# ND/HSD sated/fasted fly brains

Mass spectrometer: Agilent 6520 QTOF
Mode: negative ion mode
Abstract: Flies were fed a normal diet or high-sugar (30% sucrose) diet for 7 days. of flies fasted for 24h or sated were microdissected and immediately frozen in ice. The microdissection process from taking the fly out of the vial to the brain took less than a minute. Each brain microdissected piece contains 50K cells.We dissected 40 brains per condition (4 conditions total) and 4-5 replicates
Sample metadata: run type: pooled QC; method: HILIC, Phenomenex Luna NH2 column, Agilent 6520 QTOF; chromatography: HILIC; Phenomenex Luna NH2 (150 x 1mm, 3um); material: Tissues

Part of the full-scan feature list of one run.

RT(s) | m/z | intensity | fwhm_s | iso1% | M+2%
964 | 497.310 | 1.0e3 | 61 | - | -
964 | 313.930 | 8.7e2 | 20 | - | -
966 | 253.017 | 9.4e2 | 10 | - | -
967 | 235.183 | 7.1e2 | 18 | - | -
969 | 327.014 | 1.0e3 | 25 | - | -
971 | 463.271 | 1.3e3 | 31 | - | -
971 | 285.097 | 1.0e3 | 7 | - | -
971 | 435.281 | 7.9e2 | 16 | - | -
974 | 171.138 | 9.6e2 | 63 | - | -
976 | 461.269 | 2.6e3 | 121 | - | -
976 | 346.878 | 1.0e3 | 68 | - | -
976 | 451.320 | 8.9e2 | 46 | - | -
977 | 486.314 | 9.6e2 | 16 | - | -
977 | 476.335 | 7.7e2 | 89 | - | -
978 | 366.887 | 1.3e3 | 53 | - | -
978 | 539.247 | 1.2e3 | 27 | - | -
978 | 691.975 | 1.0e3 | 36 | - | -
978 | 412.822 | 7.8e2 | 14 | - | -
978 | 199.170 | 7.0e2 | 14 | - | -
980 | 285.099 | 1.2e3 | 64 | - | -
980 | 249.040 | 7.6e2 | 10 | - | -
980 | 371.867 | 7.5e2 | 62 | - | -
981 | 354.852 | 7.8e2 | 24 | - | -
982 | 274.880 | 1.6e3 | 64 | - | -
982 | 258.920 | 1.2e3 | 48 | - | -
982 | 497.306 | 1.1e3 | 30 | - | -
982 | 462.270 | 8.8e2 | 51 | - | -
983 | 435.284 | 9.3e2 | 31 | - | -
983 | 193.052 | 8.5e2 | 15 | - | -
983 | 354.856 | 8.4e2 | 76 | - | -
983 | 372.867 | 7.5e2 | 21 | - | -
984 | 312.898 | 1.1e3 | 26 | - | -
986 | 347.134 | 2.8e3 | 350 | 19 | -
986 | 268.901 | 7.6e2 | 51 | - | -
986 | 442.871 | 6.9e2 | 26 | - | -
987 | 956.977 | 1.0e3 | 60 | - | -
987 | 530.312 | 8.0e2 | 11 | - | -
989 | 231.977 | 1.3e3 | 62 | - | -
989 | 412.819 | 7.0e2 | 9 | - | -
990 | 545.232 | 7.9e2 | 20 | - | -
992 | 486.309 | 1.0e3 | 77 | - | -
993 | 366.887 | 1.1e3 | 49 | - | -
993 | 463.275 | 1.0e3 | 14 | - | -
993 | 208.069 | 8.7e2 | 53 | - | -
994 | 287.911 | 1.3e3 | 57 | - | -
994 | 210.931 | 1.2e3 | 34 | - | -
994 | 983.992 | 7.1e2 | 16 | - | -
996 | 425.291 | 1.3e3 | 42 | - | -
996 | 409.281 | 1.1e3 | 68 | - | -
996 | 380.972 | 7.5e2 | 13 | - | -
997 | 196.903 | 1.2e3 | 53 | - | -
997 | 253.019 | 8.3e2 | 33 | - | -
998 | 258.922 | 1.0e3 | 18 | - | -
1001 | 489.287 | 2.0e3 | 11 | - | -
1006 | 512.327 | 9.1e2 | 100 | - | -
1006 | 463.281 | 7.8e2 | 10 | - | -
1006 | 530.312 | 7.0e2 | 17 | - | -
1007 | 312.899 | 1.0e3 | 13 | - | -
1008 | 352.042 | 1.2e3 | 7 | - | -
1010 | 956.982 | 7.5e2 | 7 | - | -
1011 | 471.294 | 2.2e3 | 102 | - | -
1012 | 283.263 | 1.1e3 | 74 | - | -
1012 | 380.974 | 6.9e2 | 33 | - | -
1012 | 445.246 | 6.9e2 | 12 | - | -
1013 | 287.909 | 9.1e2 | 7 | - | -
1013 | 434.302 | 7.1e2 | 18 | - | -
1014 | 463.273 | 7.9e2 | 11 | - | -
1017 | 450.321 | 2.4e3 | 254 | - | -
1017 | 352.037 | 1.4e3 | 41 | 21 | -
1018 | 61.989 | 2.8e3 | 49 | - | -
1018 | 193.053 | 1.1e3 | 8 | - | -
1019 | 497.306 | 9.5e2 | 90 | - | -
1019 | 691.979 | 8.6e2 | 6 | - | -
1020 | 566.264 | 1.2e3 | 47 | - | -
1020 | 235.181 | 7.7e2 | 94 | - | -
1021 | 391.906 | 1.7e3 | 33 | - | -
1021 | 325.019 | 8.5e2 | 27 | - | -
1021 | 531.325 | 7.7e2 | 42 | - | -
1022 | 389.269 | 8.3e2 | 41 | - | -
1022 | 371.869 | 7.5e2 | 25 | - | -
1023 | 315.928 | 7.0e2 | 31 | - | -
1023 | 528.280 | 7.0e2 | 10 | - | -
1024 | 557.344 | 8.4e2 | 19 | - | -
1025 | 516.294 | 7.8e2 | 27 | - | -
1027 | 314.925 | 1.0e3 | 14 | - | -
1028 | 471.293 | 1.7e3 | 108 | - | -
1028 | 396.864 | 7.5e2 | 45 | - | -
1032 | 239.016 | 1.9e3 | 23 | - | -
1032 | 567.266 | 7.1e2 | 24 | 46 | -
1033 | 287.910 | 1.0e3 | 27 | - | -
1035 | 196.902 | 1.2e3 | 13 | - | -
1035 | 691.975 | 7.5e2 | 25 | - | -
1035 | 143.105 | 7.2e2 | 8 | - | -
1038 | 883.064 | 1.8e3 | 25 | - | -
1038 | 883.734 | 1.2e3 | 35 | - | -
1040 | 874.389 | 1.2e3 | 34 | - | -
1041 | 531.322 | 1.1e3 | 30 | - | -
1041 | 312.896 | 9.3e2 | 11 | - | -
1041 | 463.278 | 8.8e2 | 20 | - | -
1042 | 337.897 | 7.9e2 | 15 | - | -
1043 | 874.055 | 1.4e3 | 42 | 36 | -
1044 | 873.386 | 1.2e3 | 17 | - | -
1045 | 883.401 | 1.5e3 | 32 | - | -
1045 | 882.731 | 1.3e3 | 36 | - | -
1045 | 968.005 | 7.9e2 | 93 | - | -
1045 | 516.291 | 7.5e2 | 7 | - | -
1046 | 287.913 | 1.1e3 | 15 | - | -
1047 | 566.268 | 8.3e2 | 36 | - | -
1049 | 274.882 | 1.4e3 | 8 | - | -
1049 | 1030.012 | 1.1e3 | 77 | - | -
1049 | 173.106 | 9.3e2 | 9 | - | -
1049 | 346.879 | 8.0e2 | 9 | - | -
1050 | 409.281 | 1.1e3 | 52 | - | -
1050 | 884.069 | 7.3e2 | 33 | - | -
1050 | 171.138 | 7.3e2 | 17 | - | -
1050 | 449.292 | 7.2e2 | 91 | - | -
1054 | 258.921 | 1.2e3 | 67 | - | -
1054 | 325.018 | 1.2e3 | 24 | - | -
1055 | 364.239 | 1.1e3 | 84 | - | -
1055 | 335.901 | 9.7e2 | 5 | - | -
1055 | 172.061 | 9.1e2 | 31 | - | -
1056 | 193.055 | 9.5e2 | 35 | - | -
1056 | 956.977 | 9.4e2 | 90 | - | -
1057 | 372.864 | 8.3e2 | 36 | - | -
1058 | 196.903 | 1.6e3 | 32 | - | -
1058 | 337.900 | 8.3e2 | 10 | - | -
1059 | 311.902 | 1.6e3 | 28 | - | -
1059 | 285.097 | 7.0e2 | 17 | - | -
1060 | 471.296 | 1.3e3 | 18 | - | -
1060 | 451.321 | 8.5e2 | 125 | - | -
1062 | 476.330 | 7.3e2 | 13 | - | -
1062 | 435.279 | 7.2e2 | 33 | - | -
1063 | 354.857 | 7.6e2 | 37 | - | -
1065 | 267.946 | 1.0e3 | 14 | - | -
1065 | 283.262 | 8.2e2 | 27 | - | -
1066 | 873.723 | 1.3e3 | 41 | - | -
1066 | 463.272 | 9.3e2 | 20 | - | -
1067 | 539.246 | 8.3e2 | 35 | - | -
1068 | 180.040 | 1.3e3 | 15 | - | -
1068 | 145.100 | 1.0e3 | 5 | - | -
1070 | 338.896 | 7.5e2 | 58 | - | -
1071 | 193.051 | 8.1e2 | 15 | - | -
1072 | 253.021 | 7.7e2 | 27 | - | -
1073 | 258.920 | 1.3e3 | 28 | - | -
1073 | 430.834 | 1.2e3 | 49 | - | -
1073 | 371.869 | 8.7e2 | 40 | - | -
1073 | 285.046 | 7.4e2 | 19 | - | -
1074 | 145.097 | 1.1e3 | 30 | - | -
1074 | 354.853 | 1.0e3 | 15 | - | -
1074 | 208.068 | 7.9e2 | 4 | - | -
1074 | 462.269 | 7.1e2 | 17 | - | -
1075 | 337.896 | 8.4e2 | 29 | - | -
1076 | 287.909 | 1.1e3 | 36 | - | -
1078 | 425.290 | 1.3e3 | 139 | - | -
1078 | 325.016 | 1.3e3 | 12 | - | -
1078 | 371.865 | 9.5e2 | 22 | - | -
1078 | 235.182 | 8.3e2 | 10 | - | -
1078 | 112.985 | 8.2e2 | 12 | - | -
1079 | 313.928 | 1.1e3 | 41 | - | -
1079 | 312.987 | 7.1e2 | 41 | - | -
1080 | 514.310 | 9.1e2 | 42 | - | -
1082 | 193.054 | 7.2e2 | 30 | - | -
1084 | 487.286 | 1.3e3 | 76 | - | -
1086 | 396.865 | 1.1e3 | 38 | - | -
1087 | 143.108 | 7.2e2 | 67 | - | -
1088 | 489.278 | 1.0e3 | 9 | - | -
1088 | 193.051 | 7.1e2 | 11 | - | -
1093 | 285.101 | 8.9e2 | 33 | - | -
1094 | 539.245 | 1.1e3 | 76 | - | -
1094 | 235.920 | 8.3e2 | 12 | - | -
1094 | 434.295 | 8.0e2 | 32 | - | -
1094 | 227.202 | 7.0e2 | 13 | - | -
1096 | 325.019 | 1.1e3 | 20 | - | -
1097 | 372.862 | 8.9e2 | 8 | - | -
1099 | 285.103 | 9.4e2 | 10 | - | -
1102 | 258.921 | 1.3e3 | 10 | - | -
1102 | 691.980 | 9.6e2 | 12 | - | -
1102 | 253.019 | 7.0e2 | 20 | - | -
1103 | 207.925 | 7.4e2 | 19 | - | -
1104 | 173.076 | 7.3e2 | 7 | - | -
1106 | 258.918 | 1.3e3 | 6 | 27 | -
1108 | 285.098 | 1.1e3 | 16 | - | -
1108 | 145.099 | 8.3e2 | 21 | - | -
1108 | 253.022 | 7.0e2 | 6 | - | -
1109 | 497.310 | 6.9e2 | 42 | - | -
1110 | 364.237 | 8.7e2 | 52 | - | -
1110 | 490.800 | 7.6e2 | 44 | - | -
1111 | 442.866 | 8.9e2 | 66 | - | -
1111 | 268.899 | 8.0e2 | 8 | - | -
1112 | 430.834 | 1.4e3 | 38 | - | -
1113 | 275.881 | 7.3e2 | 18 | - | -
1115 | 442.871 | 7.8e2 | 11 | - | -
1117 | 325.018 | 1.4e3 | 71 | - | -
1117 | 210.931 | 1.4e3 | 65 | - | -
1117 | 255.234 | 1.3e3 | 31 | - | -
1117 | 365.890 | 8.6e2 | 27 | - | -
1119 | 430.838 | 1.2e3 | 18 | - | -
1119 | 512.331 | 7.4e2 | 20 | - | -
1120 | 409.280 | 1.0e3 | 53 | - | -
1120 | 268.901 | 8.4e2 | 13 | - | -
1121 | 173.106 | 9.0e2 | 31 | - | -
1122 | 488.283 | 1.3e3 | 25 | - | -
1122 | 463.270 | 1.2e3 | 59 | - | -
1122 | 365.885 | 7.9e2 | 8 | - | -
1122 | 486.310 | 6.9e2 | 42 | - | -
1124 | 451.318 | 9.0e2 | 8 | - | -
1126 | 327.015 | 8.0e2 | 11 | - | -
1127 | 156.985 | 7.3e2 | 25 | - | -
1127 | 145.099 | 7.0e2 | 6 | - | -
1130 | 409.283 | 9.5e2 | 14 | - | -
1131 | 463.275 | 9.2e2 | 5 | - | -
1132 | 145.097 | 8.1e2 | 32 | - | -
1133 | 233.061 | 7.8e2 | 112 | - | -
1135 | 249.038 | 8.6e2 | 25 | - | -
1135 | 365.887 | 8.3e2 | 31 | - | -
1135 | 253.019 | 8.2e2 | 36 | - | -
1136 | 338.896 | 1.1e3 | 48 | - | -
1136 | 285.100 | 8.1e2 | 23 | - | -
1137 | 247.041 | 1.6e3 | 126 | - | -
1137 | 409.279 | 8.4e2 | 67 | - | -
1139 | 512.328 | 7.7e2 | 21 | - | -
1140 | 462.272 | 8.1e2 | 62 | - | -
1140 | 156.985 | 7.0e2 | 21 | - | -
1141 | 354.857 | 1.1e3 | 11 | - | -
1142 | 691.977 | 1.1e3 | 10 | - | -
1142 | 143.106 | 7.1e2 | 19 | - | -
1144 | 227.201 | 6.9e2 | 18 | - | -
1146 | 488.288 | 1.0e3 | 22 | - | -
1146 | 365.892 | 7.7e2 | 16 | - | -
1146 | 171.135 | 7.2e2 | 7 | - | -
1147 | 312.985 | 8.7e2 | 50 | - | -
1148 | 155.946 | 2.5e3 | 154 | - | -
1148 | 442.867 | 1.1e3 | 29 | - | -
1148 | 219.105 | 9.2e2 | 9 | - | -
1152 | 470.151 | 1.4e3 | 27 | - | -
1152 | 253.021 | 8.1e2 | 20 | - | -
1152 | 285.101 | 7.5e2 | 7 | - | -
1152 | 201.089 | 7.3e2 | 12 | - | -
1153 | 392.068 | 1.2e3 | 20 | - | -
1153 | 156.988 | 8.6e2 | 18 | - | -
1153 | 268.900 | 7.7e2 | 13 | - | -
1153 | 432.832 | 7.2e2 | 7 | - | -
1154 | 442.863 | 8.9e2 | 7 | - | -
1154 | 289.907 | 7.7e2 | 45 | - | -
1156 | 219.106 | 1.3e3 | 14 | - | -
1156 | 193.053 | 1.1e3 | 93 | - | -
1157 | 1034.991 | 1.3e3 | 129 | - | -
1157 | 364.235 | 9.1e2 | 19 | - | -
1157 | 171.137 | 9.0e2 | 34 | - | -
1157 | 451.317 | 8.3e2 | 7 | 40 | -
1159 | 233.062 | 8.7e2 | 8 | - | -
1159 | 348.877 | 7.4e2 | 10 | - | -
1160 | 143.110 | 7.1e2 | 7 | - | -
1162 | 337.897 | 2.2e3 | 26 | - | -
1162 | 268.902 | 9.0e2 | 6 | - | -
1162 | 283.264 | 8.6e2 | 154 | - | -
1162 | 313.925 | 7.9e2 | 19 | - | -
1162 | 186.972 | 7.0e2 | 15 | - | -
1163 | 235.922 | 7.8e2 | 37 | - | -
1163 | 414.872 | 7.0e2 | 11 | - | -
1164 | 137.936 | 7.9e2 | 19 | - | -
1165 | 247.041 | 1.3e3 | 23 | - | -
1165 | 275.881 | 8.5e2 | 50 | - | -
1166 | 325.016 | 1.2e3 | 15 | - | -
1166 | 187.987 | 7.6e2 | 12 | - | -
1168 | 112.987 | 7.1e2 | 8 | - | -
1169 | 471.295 | 1.3e3 | 93 | - | -
1169 | 486.311 | 7.2e2 | 26 | - | -
1170 | 956.976 | 9.3e2 | 102 | - | -
1171 | 414.866 | 1.0e3 | 31 | - | -
1171 | 395.868 | 9.9e2 | 39 | - | -
1171 | 173.076 | 9.3e2 | 21 | - | -
1171 | 171.139 | 8.0e2 | 17 | - | -
1171 | 487.291 | 7.8e2 | 22 | - | -
1174 | 156.945 | 1.9e3 | 130 | - | -
1175 | 433.295 | 1.7e3 | 126 | - | -
1175 | 456.832 | 9.6e2 | 21 | - | -
1175 | 253.022 | 8.3e2 | 15 | - | -
1175 | 285.095 | 7.3e2 | 9 | - | -
1176 | 233.061 | 9.4e2 | 25 | - | -
1176 | 268.900 | 8.0e2 | 28 | - | -
1176 | 275.876 | 7.3e2 | 12 | - | -
1177 | 1041.041 | 1.3e3 | 156 | - | -
1177 | 171.135 | 7.9e2 | 8 | - | -
1179 | 196.903 | 1.8e3 | 107 | - | -
1179 | 285.100 | 1.1e3 | 32 | - | -
1180 | 176.045 | 9.3e2 | 87 | - | -
1181 | 245.045 | 1.2e3 | 11 | - | -
1184 | 245.041 | 1.3e3 | 19 | - | -
1184 | 143.107 | 8.4e2 | 46 | - | -
1184 | 458.953 | 7.8e2 | 17 | - | -
1184 | 314.920 | 7.5e2 | 11 | - | -
1185 | 439.942 | 1.7e3 | 22 | - | -
1185 | 418.084 | 9.3e2 | 24 | - | -
1186 | 554.335 | 1.2e3 | 15 | 54 | -
1186 | 171.138 | 8.1e2 | 31 | - | -
1187 | 381.977 | 2.0e3 | 20 | - | -
1187 | 187.072 | 1.0e3 | 8 | - | -
1188 | 303.999 | 2.2e3 | 21 | - | -
1189 | 451.318 | 8.6e2 | 26 | 30 | -
1190 | 457.954 | 2.3e3 | 25 | - | -
1190 | 130.040 | 8.6e2 | 12 | - | -
1191 | 340.106 | 2.1e3 | 19 | 31 | -
1192 | 581.364 | 8.0e2 | 25 | - | -
1194 | 362.967 | 1.2e3 | 24 | - | -
1194 | 318.888 | 7.4e2 | 87 | - | -
1196 | 247.043 | 9.9e2 | 11 | - | -
1196 | 173.108 | 8.6e2 | 17 | - | -
1197 | 173.078 | 8.3e2 | 9 | - | -
1198 | 275.877 | 8.4e2 | 23 | - | -
1199 | 409.282 | 7.6e2 | 15 | - | -
1200 | 288.073 | 1.8e3 | 20 | - | -
1200 | 285.102 | 8.2e2 | 13 | - | -
1200 | 268.904 | 6.9e2 | 10 | - | -
1201 | 312.981 | 9.2e2 | 54 | - | -
1202 | 431.833 | 9.7e2 | 95 | - | -
1203 | 414.868 | 1.1e3 | 7 | - | -
1203 | 554.333 | 7.5e2 | 6 | - | -
1204 | 312.988 | 8.0e2 | 11 | - | -
1205 | 395.867 | 1.1e3 | 37 | - | -
1205 | 413.827 | 9.9e2 | 14 | - | -
1207 | 397.865 | 1.5e3 | 49 | - | -
1208 | 337.897 | 2.1e3 | 80 | - | -
1208 | 295.889 | 8.6e2 | 35 | - | -
1210 | 1030.012 | 1.0e3 | 193 | - | -
1210 | 691.975 | 9.3e2 | 70 | - | -
1211 | 288.070 | 1.7e3 | 6 | 25 | -
1213 | 371.868 | 2.0e3 | 66 | - | -
1214 | 333.058 | 1.7e3 | 17 | - | -
1214 | 285.099 | 9.6e2 | 49 | - | -
1214 | 444.863 | 8.4e2 | 24 | - | -
1214 | 235.923 | 8.1e2 | 55 | - | -
1215 | 414.862 | 1.1e3 | 13 | - | -
1215 | 624.145 | 9.5e2 | 12 | - | -
1215 | 545.226 | 7.4e2 | 73 | - | -
1216 | 268.901 | 8.4e2 | 14 | - | -
1216 | 489.286 | 7.4e2 | 28 | - | -
1217 | 312.900 | 2.3e3 | 190 | - | -
1217 | 371.867 | 2.1e3 | 76 | - | -
1217 | 354.855 | 1.6e3 | 146 | - | -
1217 | 276.878 | 7.7e2 | 22 | - | -
1220 | 214.914 | 2.7e3 | 175 | - | -
1220 | 430.834 | 2.7e3 | 146 | - | -
1220 | 156.945 | 1.7e3 | 43 | - | -
1221 | 490.801 | 2.3e3 | 80 | - | -
1221 | 295.892 | 8.4e2 | 10 | - | -
1223 | 412.824 | 2.5e3 | 146 | - | -
1223 | 461.268 | 9.9e2 | 80 | - | -
1224 | 308.098 | 1.5e3 | 18 | - | -
1224 | 409.281 | 8.0e2 | 40 | - | -
1224 | 425.291 | 8.0e2 | 8 | - | -
1224 | 443.863 | 7.0e2 | 8 | - | -
1225 | 255.233 | 1.5e3 | 143 | - | -
1225 | 270.973 | 1.1e3 | 19 | - | -
1225 | 233.061 | 1.0e3 | 82 | - | -
1225 | 492.799 | 9.1e2 | 33 | - | -
1225 | 491.801 | 9.1e2 | 45 | - | -
1226 | 247.040 | 1.4e3 | 48 | - | -
1226 | 395.869 | 1.3e3 | 71 | - | -
1228 | 325.016 | 1.1e3 | 35 | 25 | -
1228 | 348.872 | 8.6e2 | 33 | - | -
1229 | 471.295 | 1.2e3 | 63 | - | -
1230 | 550.767 | 1.1e3 | 87 | - | -
1230 | 398.863 | 1.0e3 | 53 | - | -
1231 | 235.922 | 7.7e2 | 26 | - | -
1233 | 425.288 | 8.7e2 | 49 | - | -
1235 | 289.908 | 1.0e3 | 58 | - | -
1235 | 268.944 | 7.9e2 | 9 | - | -
1236 | 293.081 | 2.0e3 | 10 | - | -
1237 | 473.845 | 8.3e2 | 36 | - | -
1240 | 444.859 | 1.0e3 | 14 | - | -
1240 | 413.824 | 9.2e2 | 14 | - | -
1241 | 173.076 | 8.0e2 | 12 | - | -
1242 | 275.879 | 1.1e3 | 72 | - | -
1242 | 209.933 | 9.9e2 | 32 | - | -
1247 | 295.888 | 7.6e2 | 46 | - | -
1251 | 199.169 | 7.2e2 | 29 | - | -
1252 | 193.054 | 1.1e3 | 23 | - | -
1252 | 444.863 | 1.0e3 | 67 | - | -
1254 | 253.019 | 6.9e2 | 6 | - | -
1255 | 442.866 | 1.9e3 | 84 | - | -
1255 | 371.870 | 1.4e3 | 10 | - | -
1255 | 395.864 | 9.2e2 | 12 | - | -
1256 | 348.874 | 8.2e2 | 31 | - | -
1256 | 285.098 | 8.0e2 | 15 | - | -
1259 | 325.020 | 9.4e2 | 31 | - | -
1259 | 535.804 | 6.9e2 | 11 | - | -
1260 | 492.797 | 7.9e2 | 29 | - | -
1261 | 414.871 | 1.3e3 | 22 | - | -
1262 | 193.054 | 8.9e2 | 27 | - | -
1263 | 290.906 | 9.7e2 | 48 | - | -
1267 | 325.016 | 9.9e2 | 10 | - | -
1267 | 176.043 | 7.2e2 | 13 | - | -
1268 | 247.041 | 1.2e3 | 50 | - | -
1269 | 346.877 | 1.3e3 | 95 | - | -
1269 | 433.296 | 9.9e2 | 46 | 38 | -
1270 | 473.844 | 7.7e2 | 45 | - | -
1271 | 268.940 | 8.4e2 | 13 | - | -
1271 | 312.983 | 7.9e2 | 67 | - | -
1271 | 275.106 | 7.8e2 | 20 | - | -
